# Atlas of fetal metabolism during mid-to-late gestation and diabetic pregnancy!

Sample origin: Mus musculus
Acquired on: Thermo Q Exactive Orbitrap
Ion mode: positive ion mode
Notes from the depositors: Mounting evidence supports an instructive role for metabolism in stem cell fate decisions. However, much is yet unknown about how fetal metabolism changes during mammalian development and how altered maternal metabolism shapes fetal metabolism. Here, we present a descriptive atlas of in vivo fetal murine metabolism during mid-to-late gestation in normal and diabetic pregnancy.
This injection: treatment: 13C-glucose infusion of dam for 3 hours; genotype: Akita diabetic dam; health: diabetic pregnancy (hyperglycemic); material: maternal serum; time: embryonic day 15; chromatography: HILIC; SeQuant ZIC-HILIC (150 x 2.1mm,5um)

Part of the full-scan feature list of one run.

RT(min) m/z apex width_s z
6.91 389.165 7.6e4 18 -
6.91 339.076 7.2e4 18 -
6.91 219.097 6.9e4 30 -
6.91 264.053 6.6e4 18 -
6.91 352.170 6.2e4 12 -
6.91 360.148 6.2e4 27 -
6.91 174.076 5.5e4 31 -
6.91 212.052 5.4e4 24 -
6.91 177.087 4.8e4 18 -
6.91 326.093 4.7e4 15 -
6.91 244.117 3.5e4 59 -
6.96 342.149 3.9e5 15 -
6.96 245.074 2.9e5 18 -
6.96 120.062 2.8e5 15 -
6.96 120.084 2.6e5 9 -
6.96 121.062 2.4e5 18 -
6.96 300.137 1.5e5 24 -
6.96 120.060 1.5e5 18 -
6.96 358.196 1.2e5 15 -
6.96 161.091 1.1e5 18 -
6.96 262.091 9.4e4 15 -
6.96 212.137 8.8e4 18 -
6.96 463.194 8.0e4 18 -
6.96 218.149 7.1e4 15 -
6.96 135.066 5.9e4 21 -
6.96 323.145 4.9e4 21 -
7.01 229.118 3.2e5 64 -
7.01 156.090 2.8e5 15 -
7.01 156.065 2.4e5 18 -
7.01 120.074 2.2e5 15 -
7.01 120.058 1.8e5 15 -
7.01 219.133 1.7e5 18 -
7.01 120.102 1.7e5 23 -
7.01 156.103 1.6e5 23 -
7.01 321.138 1.5e5 21 -
7.01 178.058 9.7e4 15 -
7.01 247.139 8.4e4 15 -
7.01 392.119 7.5e4 21 -
7.06 174.087 3.3e5 21 -
7.06 156.130 3.3e5 17 -
7.06 156.059 1.7e5 12 -
7.06 494.196 1.5e5 15 -
7.06 487.180 1.3e5 18 -
7.06 367.163 1.1e5 15 -
7.06 383.085 1.1e5 18 -
7.06 304.149 9.6e4 23 -
7.06 247.128 9.5e4 21 -
7.06 112.087 7.2e4 35 -
7.11 306.060 3.9e5 18 -
7.11 273.107 2.3e5 23 1
7.11 390.104 1.6e5 20 -
7.11 82.052 1.3e5 20 -
7.11 308.984 1.3e5 26 -
7.11 343.152 1.2e5 26 -
7.11 407.074 1.1e5 18 -
7.11 309.183 1.0e5 23 -
7.11 394.110 7.8e4 18 -
7.11 233.112 7.7e4 23 -
7.11 281.029 7.3e4 14 -
7.11 312.081 6.3e4 14 -
7.11 111.055 5.0e4 12 -
7.16 287.089 3.7e5 20 1
7.16 130.050 3.4e5 12 -
7.16 206.062 2.8e5 20 -
7.16 397.120 2.2e5 20 -
7.16 132.025 2.1e5 9 -
7.16 309.191 1.3e5 20 -
7.16 297.138 1.1e5 17 -
7.16 208.069 1.0e5 14 -
7.16 548.197 7.0e4 12 -
7.16 386.124 6.9e4 12 -
7.16 185.103 4.3e4 35 -
7.21 331.110 3.5e5 29 1
7.21 276.137 3.3e5 14 -
7.21 132.053 2.9e5 12 -
7.21 90.078 2.4e5 23 -
7.21 389.134 2.1e5 17 -
7.21 156.052 1.7e5 14 -
7.21 86.060 1.6e5 20 -
7.21 245.080 1.4e5 17 -
7.21 114.055 9.0e4 15 -
7.21 225.046 9.0e4 18 -
7.21 111.068 5.3e4 14 -
7.21 225.086 4.6e4 15 -
7.25 273.127 3.1e5 14 -
7.25 90.064 2.9e5 14 -
7.25 156.026 2.8e5 14 -
7.25 90.033 1.9e5 12 -
7.25 464.186 1.2e5 14 -
7.25 309.275 1.2e5 12 -
7.25 457.169 1.1e5 11 -
7.25 461.175 1.0e5 11 -
7.25 151.069 6.8e4 41 -
7.25 90.044 5.8e4 17 -
7.25 77.281 5.3e4 17 -
7.25 102.128 5.1e4 20 -
7.30 147.121 3.4e5 14 -
7.30 523.046 1.9e5 12 -
7.30 218.079 1.9e5 17 -
7.30 343.163 1.4e5 26 -
7.30 309.069 1.4e5 29 -
7.30 87.079 1.1e5 17 -
7.30 72.056 1.1e5 20 -
7.30 376.050 1.0e5 14 -
7.30 91.052 9.0e4 17 -
7.30 253.031 6.4e4 14 -
7.35 386.144 3.6e5 38 1
7.35 465.097 2.9e5 14 -
7.35 130.044 1.9e5 11 -
7.35 108.011 1.9e5 23 -
7.35 90.065 1.7e5 14 -
7.35 392.165 1.6e5 35 -
7.35 398.031 1.6e5 20 -
7.35 307.112 9.7e4 23 -
7.35 433.330 5.7e4 137 -
7.40 132.098 3.8e5 26 -
7.40 338.154 3.7e5 29 1
7.40 130.067 3.4e5 15 -
7.40 130.089 3.2e5 11 -
7.40 130.029 1.1e5 24 -
7.40 385.148 1.1e5 38 -
7.40 389.155 9.6e4 26 -
7.40 970.139 8.6e4 35 -
7.40 344.175 6.0e4 24 -
7.40 87.056 4.1e4 21 -
7.45 130.009 3.8e5 18 -
7.45 129.066 3.2e5 21 -
7.45 225.122 3.1e5 18 -
7.45 130.054 2.1e5 24 -
7.45 365.202 2.1e5 18 -
7.45 522.119 1.9e5 12 -
7.45 217.129 1.7e5 23 -
7.45 714.374 1.2e5 23 -
7.45 544.100 9.4e4 12 -
7.45 161.092 7.7e4 21 -
7.45 126.006 6.6e4 15 -
7.49 515.187 2.8e5 26 1
7.49 189.123 2.8e5 21 -
7.49 353.154 2.0e5 26 -
7.49 131.047 1.8e5 21 -
7.49 149.063 1.7e5 21 -
7.49 272.090 1.4e5 12 -
7.49 521.207 1.1e5 21 -
7.49 543.172 1.1e5 12 -
7.49 85.029 9.4e4 26 -
7.55 130.011 3.3e5 18 -
7.55 171.076 3.2e5 26 -
7.55 315.126 2.2e5 12 -
7.55 185.032 2.1e5 15 -
7.55 155.042 1.7e5 15 -
7.55 173.091 1.2e5 17 -
7.55 296.154 1.2e5 12 -
7.55 152.047 9.6e4 222 -
7.55 762.242 9.0e4 15 -
7.55 130.069 8.5e4 21 -
7.55 75.031 7.4e4 18 -
7.60 147.086 3.6e5 26 -
7.60 151.086 7.4e4 26 -
7.60 130.040 6.9e4 12 -
7.60 250.091 6.3e4 23 -
7.60 130.058 5.0e4 18 -
7.65 146.092 2.1e5 17 -
7.65 274.122 1.2e5 20 -
7.65 301.133 1.0e5 20 -
7.65 161.128 8.8e4 20 -
7.65 278.124 8.4e4 17 -
7.65 441.181 8.2e4 12 -
7.65 160.108 8.1e4 9 -
7.65 163.071 5.3e4 11 -
7.69 363.149 2.6e5 12 -
7.69 456.058 1.7e5 20 -
7.69 146.081 6.8e4 23 -
7.74 477.112 2.6e5 20 -
7.74 143.118 1.7e5 17 -
7.74 266.122 1.5e5 20 -
7.74 463.097 9.8e4 11 -
7.74 495.129 8.7e4 27 -
7.74 212.059 8.7e4 20 -
7.74 214.137 8.7e4 17 -
7.74 461.135 8.4e4 23 -
7.74 222.107 6.4e4 14 -
7.74 212.105 6.3e4 17 -
7.79 517.127 3.1e5 20 -
7.79 189.086 1.7e5 17 -
7.79 547.118 1.3e5 8 -
7.79 326.107 1.0e5 17 -
7.79 270.063 6.8e4 26 -
7.79 305.100 6.4e4 17 -
7.79 86.060 4.7e4 78 -
7.83 293.129 3.2e5 27 -
7.83 308.090 2.4e5 75 -
7.83 227.113 2.3e5 23 -
7.83 331.102 1.8e5 21 -
7.83 464.081 1.4e5 14 -
7.83 420.091 1.4e5 14 -
7.83 291.084 1.4e5 27 -
7.83 172.060 1.1e5 14 -
7.83 346.019 9.8e4 17 -
7.83 970.474 9.2e4 14 -
7.83 440.080 6.8e4 27 -
7.88 618.110 3.1e5 20 1
7.88 256.057 3.0e5 18 2
7.88 331.017 2.8e5 21 -
7.88 331.000 2.7e5 18 -
7.88 175.031 2.5e5 18 -
7.88 376.063 2.2e5 21 -
7.88 661.582 2.2e5 18 -
7.88 331.545 1.7e5 21 -
7.88 139.017 1.7e5 24 -
7.88 331.084 1.5e5 15 -
7.88 328.080 1.4e5 24 -
7.88 602.133 1.3e5 21 -
7.88 421.075 1.2e5 14 -
7.88 497.565 9.6e4 15 -
7.88 125.985 9.5e4 21 -
7.88 507.049 8.1e4 15 -
7.88 348.070 8.0e4 24 -
7.88 97.991 6.8e4 21 -
7.88 299.304 5.0e4 25 -
7.93 293.167 3.8e5 19 -
7.93 293.065 3.1e5 21 -
7.93 293.124 2.8e5 21 -
7.93 314.914 2.7e5 24 -
7.93 818.109 2.4e5 15 2
7.93 82.760 2.3e5 21 -
7.93 334.041 2.3e5 18 -
7.93 810.120 2.2e5 18 2
7.93 287.054 2.1e5 21 -
7.93 339.034 2.0e5 21 -
7.93 991.117 1.7e5 15 -
7.93 271.569 1.6e5 27 -
7.93 293.055 1.6e5 24 -
7.93 826.098 1.4e5 12 -
7.93 166.025 1.4e5 21 -
7.93 490.071 1.3e5 12 -
7.93 393.044 1.3e5 18 -
7.93 623.133 1.2e5 18 -
7.93 175.071 1.1e5 24 -
7.93 88.039 1.0e5 24 -
7.93 73.564 9.7e4 15 -
7.93 664.079 9.6e4 21 -
7.93 599.612 8.4e4 27 3
7.93 603.135 8.3e4 21 -
7.93 146.043 5.6e4 21 -
7.98 330.972 3.0e5 18 -
7.98 323.055 3.0e5 21 2
7.98 420.108 2.7e5 19 -
7.98 480.084 1.9e5 15 2
7.98 247.092 1.8e5 27 -
7.98 406.075 1.8e5 18 -
7.98 637.114 1.7e5 19 2
7.98 649.096 1.6e5 19 1
7.98 331.011 1.6e5 15 -
7.98 803.132 1.5e5 12 -
7.98 78.766 1.5e5 21 -
7.98 332.093 1.4e5 19 -
7.98 374.103 1.4e5 25 -
7.98 415.051 9.8e4 15 -
7.98 342.028 9.6e4 12 -
7.98 372.150 7.5e4 18 -
7.98 456.040 5.8e4 19 -
7.98 207.159 4.5e4 107 -
8.04 315.086 4.0e5 27 -
8.04 315.051 3.6e5 21 -
8.04 315.009 3.2e5 24 -
8.04 337.048 2.4e5 30 1
8.04 314.924 2.1e5 21 -
8.04 813.117 1.6e5 13 1
8.04 802.132 1.4e5 21 2
8.04 315.139 1.3e5 15 -
8.04 943.185 1.2e5 15 1
8.04 315.102 1.2e5 21 -
8.04 829.094 1.0e5 19 -
8.04 653.630 6.2e4 16 3
8.04 313.175 6.2e4 55 -
8.04 195.122 4.8e4 33 -
8.09 293.138 2.2e5 24 -
8.09 506.139 1.4e5 19 -
8.09 222.079 1.3e5 19 -
8.09 116.107 1.2e5 22 -
8.09 371.074 1.2e5 30 -
8.09 76.040 8.6e4 73 -
8.09 175.107 7.8e4 15 -
8.09 114.055 6.6e4 25 -
8.09 351.211 6.3e4 16 -
8.09 228.122 5.2e4 46 -
8.09 172.152 3.8e4 58 -
8.14 176.041 1.8e5 16 -
8.14 168.043 1.7e5 19 -
8.14 384.114 1.6e5 19 -
8.14 490.162 1.6e5 13 -
8.14 176.109 9.1e4 19 -
8.14 164.091 8.6e4 19 -
8.14 400.243 8.2e4 126 -
8.14 504.184 6.1e4 49 -
8.19 177.100 2.6e5 19 -
8.19 113.071 1.8e5 19 -
8.19 144.065 8.6e4 22 -
8.19 468.192 7.7e4 12 -
8.19 212.104 7.4e4 25 -
8.19 158.044 4.6e4 16 -
8.19 383.216 4.4e4 36 -
8.19 115.087 3.8e4 12 -
8.19 292.009 3.5e4 19 -
8.24 346.008 3.8e5 22 1
8.24 298.087 2.3e5 22 1
8.24 334.081 1.7e5 25 -
8.24 176.094 1.6e5 22 -
8.24 235.054 1.4e5 25 -
8.24 235.128 1.1e5 25 -
8.24 387.189 9.1e4 16 -
8.24 363.034 8.3e4 16 -
8.24 176.092 6.8e4 22 -
8.24 235.190 5.9e4 22 -
8.24 176.136 5.3e4 16 -
8.24 70.065 5.1e4 19 -
8.29 212.062 1.2e5 42 -
8.29 212.084 1.0e5 49 -
8.29 212.011 1.0e5 45 -
8.29 446.178 8.2e4 13 -
8.29 669.069 7.8e4 29 1
8.29 351.108 6.6e4 25 -
8.29 685.047 6.2e4 16 -
8.29 238.091 5.7e4 22 -
8.29 241.154 5.6e4 126 -
8.29 112.087 3.7e4 38 -
8.29 673.064 3.6e4 13 -
8.29 160.096 3.2e4 29 -
8.29 180.159 2.6e4 32 -
8.29 168.068 2.2e4 19 -
8.29 217.179 2.2e4 36 -
8.35 354.011 3.6e5 16 -
8.35 236.089 1.6e5 19 -
8.35 360.149 1.5e5 32 1
8.35 235.187 1.5e5 20 -
8.35 212.127 1.3e5 55 -
8.35 88.112 6.3e4 16 -
8.35 376.992 5.8e4 16 -
8.35 235.067 5.3e4 16 -
8.35 240.142 5.2e4 126 -
8.35 212.081 3.6e4 36 -
8.35 235.111 3.3e4 13 -
8.35 245.113 2.8e4 13 -
8.35 134.081 2.8e4 23 -
8.35 143.081 2.5e4 23 -
8.35 366.169 2.5e4 16 -
8.35 166.143 2.4e4 36 -
8.40 173.021 3.3e5 16 -
8.40 212.067 1.1e5 29 -
8.40 212.176 1.0e5 48 -
8.40 212.058 1.0e5 20 -
8.40 234.999 8.1e4 20 -
8.40 310.112 7.7e4 19 -
8.40 144.982 4.4e4 80 -
8.40 212.116 4.3e4 19 -
8.40 106.086 4.0e4 29 -
8.40 190.047 4.0e4 13 -
8.40 212.075 3.8e4 26 -
8.40 257.073 2.7e4 13 -
8.40 282.117 2.0e4 16 -
8.46 307.113 2.5e5 26 1
8.46 195.042 2.2e5 19 -
8.46 205.081 1.5e5 16 -
8.46 146.027 1.4e5 19 -
8.46 279.128 1.0e5 16 -
8.46 212.105 9.6e4 36 -
8.46 371.996 6.6e4 16 -
8.46 215.094 5.6e4 84 -
8.46 172.071 4.2e4 16 -
8.46 215.066 3.9e4 13 -
8.46 298.100 3.6e4 13 -
8.46 130.086 2.0e4 26 -
8.51 351.011 3.7e5 16 1
8.51 305.145 1.4e5 16 -
8.51 168.029 8.6e4 20 -
8.51 370.998 5.0e4 16 -
8.51 366.186 4.8e4 16 -
8.51 680.051 4.2e4 13 -
8.51 541.081 3.4e4 23 -
8.51 210.061 3.1e4 20 -
8.51 284.079 2.9e4 39 -
8.51 679.053 2.6e4 13 -
8.51 204.123 1.9e4 19 -
8.51 162.112 1.8e4 19 -
8.51 160.133 1.8e4 19 -
8.51 192.050 1.8e4 19 -
8.57 326.126 3.7e5 16 1
8.57 212.043 1.4e5 16 -
8.57 212.130 1.0e5 23 -
8.57 263.012 6.0e4 17 -
8.57 332.146 6.0e4 16 -
8.57 365.104 4.8e4 26 -
8.57 119.090 4.6e4 120 -
8.57 329.094 4.6e4 29 -
8.57 523.070 4.3e4 29 -
8.57 231.097 4.1e4 13 -
8.57 105.074 3.4e4 75 -
8.57 110.071 3.3e4 36 -
8.57 214.014 3.3e4 13 -
8.57 206.066 2.9e4 32 -
